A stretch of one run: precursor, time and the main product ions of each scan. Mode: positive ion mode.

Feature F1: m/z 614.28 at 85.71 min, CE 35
610.20:13.5; 596.46:100.0; 595.60:61.2; 586.62:12.1; 572.75:18.4; 568.14:26.4; 565.66:19.6; 561.20:14.1; 558.04:12.4; 552.82:13.0; 521.48:17.9; 515.35:15.6; 427.17:13.3; 425.48:14.3; 396.31:19.3; 293.12:17.8; 276.36:11.2; 265.27:11.7

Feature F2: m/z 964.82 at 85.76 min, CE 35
948.32:94.9; 929.46:15.4; 920.07:82.2; 909.96:60.1; 891.35:78.5; 803.36:48.2; 764.80:27.3; 712.76:43.3; 697.56:46.2; 692.44:58.4; 682.25:77.0; 645.20:21.5; 643.33:27.9; 642.47:30.5; 599.73:27.3; 536.46:100.0; 400.42:22.7; 299.99:17.4

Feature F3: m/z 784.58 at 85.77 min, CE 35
766.94:44.9; 766.14:100.0; 753.14:28.6; 723.63:57.7; 636.62:17.6; 596.40:18.3; 473.16:47.2; 422.54:18.4; 399.10:10.7; 398.28:34.5; 394.02:30.2; 387.30:12.1; 361.47:42.2; 347.41:14.9; 313.32:12.2; 293.30:16.2; 291.33:10.1; 229.19:19.0

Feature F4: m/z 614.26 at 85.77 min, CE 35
596.20:52.8; 595.51:52.1; 582.59:30.4; 579.64:25.9; 576.63:37.6; 572.27:47.7; 567.51:100.0; 565.23:77.4; 548.23:52.8; 526.79:31.4; 510.53:30.4; 474.31:32.2; 462.90:36.7; 399.17:24.6; 396.49:31.3; 324.18:25.0; 322.57:28.7; 240.69:26.4

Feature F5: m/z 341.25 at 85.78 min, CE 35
325.35:100.0; 324.74:8.5; 307.27:10.2; 247.26:3.9; 136.85:2.6; 123.07:2.1

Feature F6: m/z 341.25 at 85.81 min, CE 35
323.25:100.0; 305.23:5.1; 299.26:3.1; 247.33:6.7; 231.21:2.1; 157.01:3.4; 134.96:4.7; 121.03:4.1

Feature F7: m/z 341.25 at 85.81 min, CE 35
325.36:100.0; 324.71:10.4; 307.30:8.5; 301.15:2.0; 247.28:3.4; 137.05:2.1; 108.99:3.6

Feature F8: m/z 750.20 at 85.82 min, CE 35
749.96:44.6; 731.45:100.0; 691.25:48.8; 675.54:44.1; 661.69:77.6; 646.26:80.2; 631.44:43.0; 600.90:90.1; 598.15:84.8; 489.32:87.8; 477.28:74.7; 472.24:42.2; 409.16:42.2; 400.09:85.7; 378.39:50.8; 364.24:44.7; 361.39:46.6; 347.24:45.3

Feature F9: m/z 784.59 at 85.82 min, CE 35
766.18:100.0; 748.38:40.7; 742.11:23.8; 738.37:34.3; 731.16:46.5; 642.44:25.6; 593.82:32.4; 578.47:18.4; 573.84:30.1; 565.05:20.0; 559.32:16.8; 509.55:26.6; 466.34:18.1; 437.16:17.3; 375.19:21.7; 364.20:31.9; 339.51:20.1; 267.36:26.2

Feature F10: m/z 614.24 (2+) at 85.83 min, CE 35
597.40:32.6; 596.75:42.8; 595.69:100.0; 578.73:47.0; 567.71:47.5; 553.60:42.8; 526.62:27.1; 498.67:30.3; 478.19:29.6; 457.24:24.1; 455.36:26.4; 429.46:37.0; 413.92:23.7; 399.41:29.2; 377.04:31.7; 367.71:27.6; 311.23:28.8; 245.84:29.7

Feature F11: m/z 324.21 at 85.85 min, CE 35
268.16:100.0; 212.06:3.9

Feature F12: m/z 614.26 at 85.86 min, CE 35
596.39:83.5; 595.51:60.2; 571.93:38.7; 568.56:26.2; 567.57:100.0; 550.42:43.8; 519.12:32.4; 492.19:38.8; 439.49:26.6; 426.33:24.5; 409.41:29.1; 381.12:31.1; 353.21:32.5; 341.33:29.5; 335.23:39.7; 311.10:43.5; 283.14:22.9; 249.06:24.4

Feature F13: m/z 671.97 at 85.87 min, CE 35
654.34:37.6; 653.21:100.0; 625.63:64.9; 613.82:30.0; 611.53:53.7; 527.09:31.4; 511.27:95.6; 504.76:39.0; 465.77:43.6; 459.55:46.0; 416.95:35.9; 393.45:33.8; 353.44:33.0; 329.23:35.4; 327.27:49.8; 323.29:30.2; 293.17:38.4; 264.93:50.0

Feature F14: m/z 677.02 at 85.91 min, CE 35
659.35:100.0; 658.30:22.9; 642.72:21.4; 626.98:13.8; 617.58:17.9; 603.09:20.4; 602.22:19.7; 569.32:13.7; 547.52:14.0; 546.89:13.7; 524.82:25.4; 503.28:17.9; 501.17:19.9; 394.83:15.7; 373.26:16.2; 369.09:13.2; 323.18:16.6; 267.16:24.1

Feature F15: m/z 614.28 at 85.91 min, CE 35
597.09:52.2; 595.85:100.0; 573.19:23.1; 567.66:22.0; 566.52:20.1; 552.54:26.5; 551.39:23.6; 538.29:21.0; 528.18:35.4; 494.34:27.2; 483.31:18.8; 479.54:18.2; 454.05:19.8; 444.38:23.1; 352.18:29.4; 333.69:41.8; 278.35:20.3; 213.37:19.8

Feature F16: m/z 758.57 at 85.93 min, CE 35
741.42:100.0; 717.58:22.0; 714.47:31.1; 712.68:27.6; 703.68:52.6; 701.45:44.6; 697.64:34.1; 597.28:33.4; 588.91:44.0; 504.61:22.4; 502.19:40.6; 499.52:28.4; 477.31:23.7; 469.28:25.2; 455.40:25.4; 441.25:25.1; 349.33:20.9; 237.01:22.6

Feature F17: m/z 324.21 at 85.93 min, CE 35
268.13:100.0; 212.16:3.3

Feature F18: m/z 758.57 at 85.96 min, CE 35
740.44:100.0; 728.76:46.1; 727.90:31.3; 723.20:29.1; 721.86:45.1; 712.16:31.1; 704.57:51.3; 703.01:28.1; 639.39:69.6; 569.44:26.3; 543.01:32.8; 512.86:41.4; 507.32:63.3; 502.19:87.1; 447.39:35.9; 411.14:37.5; 396.17:24.5; 315.38:40.6

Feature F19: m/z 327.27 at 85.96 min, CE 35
311.05:4.6; 310.17:100.0; 297.10:2.8; 292.27:3.9; 282.22:10.0; 250.24:6.4; 249.40:4.6; 228.22:4.3; 227.35:3.1; 214.12:5.0; 213.08:2.1; 170.00:2.1; 143.97:2.4; 128.78:3.6

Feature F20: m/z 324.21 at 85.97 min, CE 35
268.14:100.0; 212.03:4.2

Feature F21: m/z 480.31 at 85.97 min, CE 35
463.49:8.6; 462.32:100.0; 436.29:4.0; 433.79:7.1; 420.37:8.2; 419.12:9.9; 414.13:3.0; 382.21:3.1; 378.07:9.0; 354.30:4.3; 339.39:85.9; 325.24:3.2; 309.18:3.0; 307.22:3.2; 275.28:4.1; 262.97:3.2; 194.03:3.0; 148.89:3.2

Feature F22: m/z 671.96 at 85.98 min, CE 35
653.63:100.0; 636.54:29.0; 625.37:40.4; 609.16:23.0; 588.31:19.0; 583.43:19.8; 575.20:39.9; 535.41:26.9; 525.32:21.8; 513.63:30.7; 490.07:27.6; 471.39:33.8; 433.21:19.9; 409.70:25.3; 361.25:18.9; 353.30:21.2; 289.19:18.7; 259.15:29.0

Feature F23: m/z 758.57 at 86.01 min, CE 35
741.35:40.8; 740.55:89.2; 722.21:88.7; 710.40:60.8; 684.05:45.3; 670.53:100.0; 669.26:69.1; 622.14:54.6; 568.40:43.9; 551.43:35.4; 530.61:34.5; 524.20:63.8; 501.02:50.7; 496.32:35.7; 476.18:30.3; 437.10:40.7; 420.16:36.7; 400.40:30.3

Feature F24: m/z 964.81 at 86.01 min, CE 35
947.46:41.0; 928.27:32.5; 921.34:100.0; 920.23:32.3; 832.16:8.7; 652.45:21.3; 565.14:29.4; 550.51:20.5

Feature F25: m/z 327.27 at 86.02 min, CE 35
311.02:3.8; 310.17:100.0; 292.27:4.9; 282.19:8.7; 250.15:5.6; 228.15:4.9; 227.21:2.8; 214.15:3.5; 213.14:2.3; 156.09:2.8; 154.96:2.1; 143.92:2.3; 143.01:2.0; 130.06:2.6; 128.98:4.1; 124.28:2.2; 110.89:3.7; 96.88:2.8

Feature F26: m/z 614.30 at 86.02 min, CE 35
597.46:38.2; 596.48:100.0; 595.53:97.6; 590.58:21.6; 572.79:21.5; 568.76:32.7; 567.53:53.8; 526.24:31.2; 523.70:23.9; 483.24:55.1; 479.09:26.1; 470.59:26.8; 469.07:71.2; 436.45:20.9; 392.35:21.6; 371.27:37.1; 369.34:41.8; 355.38:26.9

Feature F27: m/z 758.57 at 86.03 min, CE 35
741.81:60.0; 741.16:52.1; 736.65:43.4; 726.47:70.3; 723.30:58.2; 700.18:37.3; 671.54:100.0; 658.79:33.9; 657.60:48.5; 625.27:47.0; 555.34:41.3; 549.90:50.2; 398.83:59.5; 366.62:33.2; 353.30:36.1; 253.17:52.1; 239.28:32.6; 212.38:42.7

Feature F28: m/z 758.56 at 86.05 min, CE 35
741.02:20.2; 740.10:100.0; 732.61:20.3; 719.72:22.8; 671.31:21.8; 669.94:21.9; 607.68:30.2; 606.90:22.9; 599.29:33.3; 592.51:23.4; 590.66:24.3; 584.60:38.2; 582.55:30.2; 578.27:27.1; 573.43:21.9; 396.34:29.4; 363.34:32.2; 236.18:27.1

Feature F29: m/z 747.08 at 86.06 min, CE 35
729.36:83.1; 728.62:100.0; 728.00:75.0; 712.42:26.4; 711.71:34.6; 679.72:34.4; 675.37:31.4; 672.86:28.1; 584.84:37.0; 564.55:42.5; 557.63:34.0; 556.32:30.3; 533.54:28.1; 514.42:28.4; 505.36:43.4; 482.15:41.1; 433.45:30.8; 309.15:26.6

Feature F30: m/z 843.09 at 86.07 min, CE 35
824.15:61.2; 811.57:29.7; 775.54:40.7; 755.84:42.7; 695.67:29.3; 665.39:37.7; 618.46:37.7; 617.45:26.3; 616.54:24.7; 615.29:32.6; 570.61:30.6; 541.45:29.1; 511.48:58.3; 508.14:39.3; 488.27:38.7; 399.05:24.6; 385.11:100.0; 375.31:33.5

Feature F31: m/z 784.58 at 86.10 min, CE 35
767.73:12.2; 766.64:100.0; 765.36:26.0; 756.39:28.4; 738.78:13.7; 732.89:13.2; 727.11:17.7; 710.67:26.9; 654.44:18.2; 648.87:12.2; 512.76:20.3; 484.16:29.6; 481.50:28.1; 382.18:25.0; 357.37:24.6; 345.06:23.3; 320.81:20.2; 255.41:18.7

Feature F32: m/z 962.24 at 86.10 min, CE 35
945.96:75.3; 943.90:59.3; 935.08:91.5; 916.49:70.9; 908.04:27.0; 893.70:23.8; 881.54:77.0; 799.82:94.7; 756.99:98.4; 740.55:33.5; 719.32:56.0; 677.12:59.5; 597.42:20.6; 569.10:22.3; 555.68:19.0; 550.34:100.0; 517.15:84.9; 391.42:26.0

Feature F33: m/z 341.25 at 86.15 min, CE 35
323.26:100.0; 305.24:4.4; 299.35:2.7; 247.26:5.0; 245.16:2.6; 187.12:2.1; 173.02:2.2; 149.15:2.4; 134.99:5.7; 120.98:4.4

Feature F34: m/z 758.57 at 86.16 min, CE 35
740.49:89.0; 739.67:95.2; 723.42:73.3; 722.14:45.4; 659.66:64.5; 638.27:47.9; 610.19:32.6; 550.50:40.4; 536.70:33.3; 534.31:25.2; 528.90:100.0; 512.59:36.5; 496.53:51.5; 490.21:43.2; 419.36:38.9; 415.26:62.2; 412.31:36.1; 400.30:27.2

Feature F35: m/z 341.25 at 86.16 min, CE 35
325.22:100.0; 307.26:9.6; 249.24:2.4; 247.15:2.3

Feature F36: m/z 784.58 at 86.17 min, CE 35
766.24:52.6; 752.33:100.0; 748.08:57.6; 668.66:10.8; 650.80:28.4; 628.34:32.6; 608.65:14.3; 564.46:20.7; 522.39:15.0; 476.24:24.7; 466.54:21.7; 462.21:26.0; 415.33:14.9; 398.30:14.4; 375.26:18.3; 364.31:23.4; 333.11:18.3; 258.29:11.0

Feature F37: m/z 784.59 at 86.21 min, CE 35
767.18:63.9; 752.58:55.4; 749.32:45.0; 748.65:79.6; 709.49:39.7; 698.36:50.3; 696.12:32.1; 636.82:47.4; 604.39:100.0; 598.40:57.2; 583.88:49.5; 522.53:33.0; 489.39:37.3; 386.58:42.7; 355.17:51.2; 340.34:38.7; 287.13:36.4; 286.16:44.4

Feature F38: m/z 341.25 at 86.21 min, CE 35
325.28:100.0; 307.16:10.0; 301.20:3.3; 247.31:3.8; 122.86:3.2

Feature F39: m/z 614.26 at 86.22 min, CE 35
597.54:51.5; 596.58:54.2; 595.45:100.0; 567.24:27.7; 551.79:54.8; 539.17:26.0; 484.63:32.5; 480.99:24.1; 465.45:57.3; 435.02:41.5; 338.53:26.9; 320.39:46.8; 317.04:27.5; 306.32:25.3; 293.24:24.2; 278.50:30.4; 255.06:29.6; 249.88:30.8

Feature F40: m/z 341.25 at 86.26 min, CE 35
323.24:100.0; 305.22:4.3; 299.22:2.5; 247.29:7.4; 245.21:3.1; 187.09:2.1; 183.07:2.3; 173.04:2.2; 157.09:2.5; 149.14:2.0; 135.07:4.5; 120.96:3.1; 108.98:2.9

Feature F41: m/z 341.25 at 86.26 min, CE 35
325.21:100.0; 307.24:7.2; 123.09:3.0

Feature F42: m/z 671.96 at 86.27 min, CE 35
654.35:31.4; 653.40:100.0; 642.00:38.2; 630.37:26.0; 625.72:28.0; 611.12:32.5; 583.46:38.8; 573.72:26.7; 524.41:24.5; 491.72:23.5; 486.61:36.9; 457.38:28.4; 442.78:24.6; 440.42:33.4; 401.19:63.9; 391.51:29.1; 313.07:28.4; 237.33:23.9

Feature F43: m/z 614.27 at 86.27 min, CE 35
597.33:74.7; 596.17:39.9; 595.43:49.3; 592.02:49.9; 581.63:100.0; 579.37:61.5; 577.39:45.3; 572.29:57.8; 568.48:42.4; 567.42:47.6; 552.58:42.7; 527.36:46.8; 526.66:53.9; 513.36:42.0; 493.56:59.8; 439.42:33.6; 415.41:37.1; 391.35:33.9

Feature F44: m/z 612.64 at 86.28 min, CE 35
595.22:53.7; 594.16:35.0; 580.61:26.9; 576.73:22.3; 567.65:100.0; 538.72:31.1; 527.35:25.8; 476.50:22.1; 436.49:29.4; 410.33:28.3; 368.21:23.4; 360.69:36.0; 357.14:26.3; 353.17:31.8; 310.25:64.5; 267.07:26.0; 236.91:23.0; 225.68:27.2

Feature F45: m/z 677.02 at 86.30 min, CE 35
658.64:100.0; 645.36:39.6; 643.57:33.8; 633.21:26.4; 627.10:60.1; 616.78:66.1; 612.44:38.5; 479.62:36.2; 464.52:46.9; 463.21:51.8; 435.40:28.5; 429.09:29.7; 399.00:31.2; 353.52:25.6; 341.28:30.3; 311.19:26.6; 233.10:25.5; 209.14:58.6

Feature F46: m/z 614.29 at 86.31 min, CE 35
597.24:51.4; 596.11:100.0; 583.18:32.4; 578.74:21.2; 572.65:36.2; 547.37:42.8; 526.24:29.1; 493.77:33.8; 480.75:18.1; 440.31:26.1; 397.38:17.7; 381.23:29.2; 367.43:19.9; 338.32:22.4; 309.32:18.3; 305.13:27.5; 279.10:20.9; 267.01:31.6

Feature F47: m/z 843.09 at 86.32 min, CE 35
825.95:39.3; 824.67:98.7; 796.58:51.6; 775.30:85.0; 764.78:68.7; 747.74:59.2; 694.40:38.4; 678.71:39.3; 658.22:100.0; 620.13:61.6; 617.30:48.8; 554.66:45.2; 523.36:91.3; 512.30:57.7; 484.79:52.6; 377.28:62.0; 353.54:83.0; 271.51:45.0

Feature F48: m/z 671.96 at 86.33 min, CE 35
654.49:38.1; 653.50:100.0; 636.14:27.9; 635.21:16.7; 628.63:15.1; 625.62:43.7; 616.80:22.5; 611.88:17.4; 597.95:15.5; 596.99:19.7; 582.19:21.1; 556.62:38.0; 530.74:17.5; 440.34:18.3; 363.15:15.3; 353.06:19.5; 351.40:19.4; 281.25:18.1

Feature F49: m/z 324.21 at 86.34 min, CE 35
268.13:100.0; 212.01:3.2

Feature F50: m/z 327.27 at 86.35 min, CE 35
311.18:2.8; 310.21:100.0; 300.21:2.9; 297.20:3.3; 292.21:4.4; 282.18:9.6; 250.13:5.1; 249.18:3.2; 228.17:4.6; 214.09:4.1; 199.23:2.4; 155.96:2.5; 154.94:3.8; 143.94:2.2; 142.90:2.2; 129.94:3.0; 129.07:2.4; 94.84:3.0

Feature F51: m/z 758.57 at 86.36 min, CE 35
741.51:100.0; 740.74:58.6; 723.54:75.3; 715.71:48.6; 699.83:67.8; 671.25:37.9; 641.41:42.5; 616.69:62.3; 587.67:34.1; 579.64:44.5; 515.29:39.2; 509.40:56.6; 398.32:34.0; 371.12:41.0; 349.42:47.8; 328.95:39.9; 322.80:34.0; 268.11:44.0

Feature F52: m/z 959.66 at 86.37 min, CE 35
927.62:21.2; 925.30:10.0; 913.90:75.6; 898.46:39.7; 769.55:32.3; 747.51:24.1; 708.97:56.7; 613.75:18.6; 484.95:22.1; 480.78:11.9; 433.50:24.0; 319.36:100.0; 312.26:9.2

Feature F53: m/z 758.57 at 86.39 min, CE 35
758.54:30.2; 740.59:100.0; 734.78:22.2; 730.98:40.7; 727.37:40.7; 726.31:23.7; 722.63:31.8; 721.66:17.2; 713.70:23.4; 712.14:21.7; 684.40:21.7; 645.44:16.1; 600.03:33.4; 557.42:22.1; 478.28:40.3; 446.84:17.3; 442.36:24.7; 392.62:19.0

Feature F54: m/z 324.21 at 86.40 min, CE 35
268.15:100.0; 212.04:3.3

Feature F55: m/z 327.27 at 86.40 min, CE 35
310.26:100.0; 309.23:6.4; 300.11:2.7; 297.25:2.7; 292.25:4.2; 282.31:12.1; 250.14:7.6; 249.05:2.2; 228.11:3.8; 214.11:4.7; 213.19:3.1; 158.09:2.3; 142.88:2.7; 129.96:2.3; 128.86:3.1; 115.19:2.2; 110.95:3.0; 97.01:2.5

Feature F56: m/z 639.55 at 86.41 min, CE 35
621.90:20.2; 621.29:100.0; 611.70:11.8; 596.12:14.2; 595.52:18.1; 593.73:15.7; 580.86:19.6; 579.26:14.0; 535.27:19.9; 407.07:46.8; 404.45:13.3; 389.24:49.9; 387.20:11.7; 371.05:12.5; 369.23:22.6; 356.66:15.2; 333.18:10.2; 327.18:10.0

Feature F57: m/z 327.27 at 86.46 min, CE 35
311.07:3.0; 310.23:100.0; 309.55:9.1; 300.22:2.5; 297.09:3.2; 292.33:3.0; 282.23:9.6; 250.23:7.8; 249.25:3.6; 228.17:6.4; 227.25:3.2; 214.13:5.8; 213.21:2.7; 200.11:2.5; 168.99:2.4; 143.97:2.8; 130.00:2.7; 128.99:2.2

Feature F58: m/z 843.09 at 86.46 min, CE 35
833.77:100.0; 796.44:27.1; 754.54:25.6; 685.33:34.2; 676.32:25.6; 639.36:30.6; 599.00:19.8; 597.56:20.0; 581.42:41.2; 564.27:19.3; 563.50:35.1; 551.15:44.9; 506.48:24.0; 431.21:26.2; 430.32:29.2; 355.14:50.7; 344.13:53.2; 293.11:23.1

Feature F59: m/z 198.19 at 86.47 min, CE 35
180.09:32.5; 156.07:20.4; 128.08:35.9; 124.99:21.9; 121.00:52.3; 114.01:31.4; 110.98:31.5; 107.04:56.4; 99.99:26.3; 96.90:100.0; 94.83:56.3; 92.97:50.0; 82.86:97.6; 80.85:46.7; 78.92:27.8; 71.93:26.7; 68.94:45.3; 66.94:23.5

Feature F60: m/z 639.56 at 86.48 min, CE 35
622.54:18.9; 621.43:100.0; 611.59:44.6; 606.98:37.6; 604.52:17.1; 593.51:18.8; 581.19:18.6; 579.61:46.2; 565.42:32.3; 493.41:26.3; 465.27:19.7; 430.18:19.8; 406.95:48.6; 389.39:70.9; 386.88:22.8; 369.26:22.5; 351.34:22.7; 230.98:20.2

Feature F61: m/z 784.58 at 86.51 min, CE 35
766.24:79.9; 751.92:37.8; 748.19:94.8; 716.46:46.9; 715.24:100.0; 696.51:52.9; 686.15:41.9; 685.31:94.3; 665.85:60.4; 604.25:65.3; 599.50:66.5; 592.14:78.0; 576.64:58.6; 552.83:45.9; 526.02:48.3; 522.20:69.6; 514.27:47.2; 291.23:33.8

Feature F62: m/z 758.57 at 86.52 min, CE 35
742.43:29.7; 741.63:100.0; 701.84:38.3; 671.66:24.6; 630.44:29.1; 629.15:33.6; 599.31:24.3; 569.31:62.1; 531.39:38.6; 519.26:29.2; 513.42:35.4; 496.58:42.6; 469.22:33.4; 438.29:43.8; 399.12:28.3; 393.16:38.6; 325.31:31.1; 238.91:33.0

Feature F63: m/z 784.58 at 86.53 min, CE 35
767.35:64.6; 761.72:74.8; 730.43:85.4; 727.98:45.2; 725.44:100.0; 718.48:20.7; 681.32:18.5; 628.67:70.5; 613.20:22.1; 605.16:14.8; 569.08:15.6; 511.47:31.2; 469.55:27.2; 423.41:24.7; 401.06:26.3; 390.02:26.1; 311.10:21.5; 240.05:23.7

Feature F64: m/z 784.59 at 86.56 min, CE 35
784.41:45.1; 766.50:42.1; 752.70:43.1; 748.50:100.0; 738.34:61.6; 720.81:41.1; 676.49:33.7; 653.31:46.0; 638.09:36.6; 582.22:53.1; 528.24:44.4; 504.43:50.1; 502.74:35.7; 495.33:47.2; 472.47:36.2; 448.50:43.3; 319.68:38.7; 265.38:41.1

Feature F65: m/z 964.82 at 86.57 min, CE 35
910.80:30.7; 888.44:59.9; 884.82:52.8; 856.60:25.4; 844.68:95.2; 802.90:26.3; 801.78:73.7; 746.00:100.0; 709.92:17.0; 673.18:81.7; 635.06:17.1; 610.32:29.7; 551.93:22.8; 517.93:29.9; 440.18:51.0; 403.04:34.3; 401.44:23.9; 387.07:50.4

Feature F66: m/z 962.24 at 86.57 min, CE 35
945.03:38.3; 929.34:19.6; 926.90:18.7; 913.55:47.4; 831.73:29.6; 803.58:13.4; 786.53:47.2; 757.67:14.6; 712.06:44.5; 597.68:22.3; 577.00:18.4; 557.57:18.4; 552.30:77.8; 495.29:100.0; 487.28:19.6; 433.22:14.6; 407.39:23.4; 347.37:39.6

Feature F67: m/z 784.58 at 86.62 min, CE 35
784.74:63.5; 767.40:53.3; 766.55:100.0; 760.67:49.3; 747.86:66.9; 739.51:32.4; 737.25:35.6; 724.71:43.8; 689.55:49.2; 677.41:34.0; 580.67:38.3; 565.43:30.4; 511.25:34.3; 502.58:54.3; 489.30:34.4; 436.27:32.3; 385.13:36.6; 354.38:35.1

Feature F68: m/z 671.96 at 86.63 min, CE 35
655.25:32.8; 654.36:40.0; 653.50:100.0; 640.16:24.9; 613.71:23.1; 611.36:28.4; 597.43:14.9; 568.82:25.2; 474.47:18.2; 469.54:16.4; 441.34:24.1; 425.50:15.9; 423.46:16.4; 389.93:17.3; 381.10:32.8; 373.45:17.2; 355.12:38.1; 216.14:20.4

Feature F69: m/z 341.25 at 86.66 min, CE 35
323.27:100.0; 305.25:4.7; 299.16:3.2; 247.17:7.9; 245.24:4.1; 187.08:3.1; 183.11:2.7; 173.06:2.7; 157.01:2.5; 149.03:2.3; 135.04:6.9; 121.01:4.9

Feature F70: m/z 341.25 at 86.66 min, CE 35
325.25:100.0; 307.19:7.2; 301.24:2.6; 249.30:2.4; 247.27:3.4; 123.07:2.4

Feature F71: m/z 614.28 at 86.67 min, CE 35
597.19:85.5; 596.22:63.9; 595.51:100.0; 585.43:36.2; 581.46:47.5; 579.85:43.6; 572.51:30.0; 555.61:41.7; 528.74:43.2; 523.95:39.2; 484.22:34.2; 450.57:33.2; 437.62:32.4; 426.21:33.0; 381.04:47.4; 371.78:29.7; 307.73:27.6; 265.16:29.6

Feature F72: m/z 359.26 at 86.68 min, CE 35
349.87:10.9; 342.17:6.2; 341.17:100.0; 327.27:2.4; 323.33:5.4; 313.52:4.5; 278.35:2.6; 270.94:6.1; 269.16:4.9; 265.20:14.4; 255.23:5.8; 251.21:19.3; 247.14:3.9; 230.98:4.6; 225.04:2.6; 150.75:2.8; 136.99:2.4; 135.01:3.8

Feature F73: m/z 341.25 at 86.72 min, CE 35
325.20:100.0; 307.14:5.7; 301.34:2.5; 246.99:2.9

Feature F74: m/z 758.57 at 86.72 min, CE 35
741.37:55.2; 740.73:61.7; 723.57:100.0; 714.70:50.8; 713.37:41.9; 669.92:50.9; 577.70:33.8; 542.47:34.6; 505.73:66.2; 503.56:64.6; 479.09:46.5; 453.37:55.3; 423.41:49.4; 389.64:46.9; 382.99:35.9; 375.28:40.5; 333.76:70.0; 312.88:36.4

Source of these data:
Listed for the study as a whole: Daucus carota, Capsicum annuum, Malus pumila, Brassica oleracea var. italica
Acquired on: LTQ-FT (Thermo Fisher Scientific)
Sample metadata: organism: Vitis sp.; tissue: flesh of fruit; isolate: KDRI2022_SE62_KP007
Title: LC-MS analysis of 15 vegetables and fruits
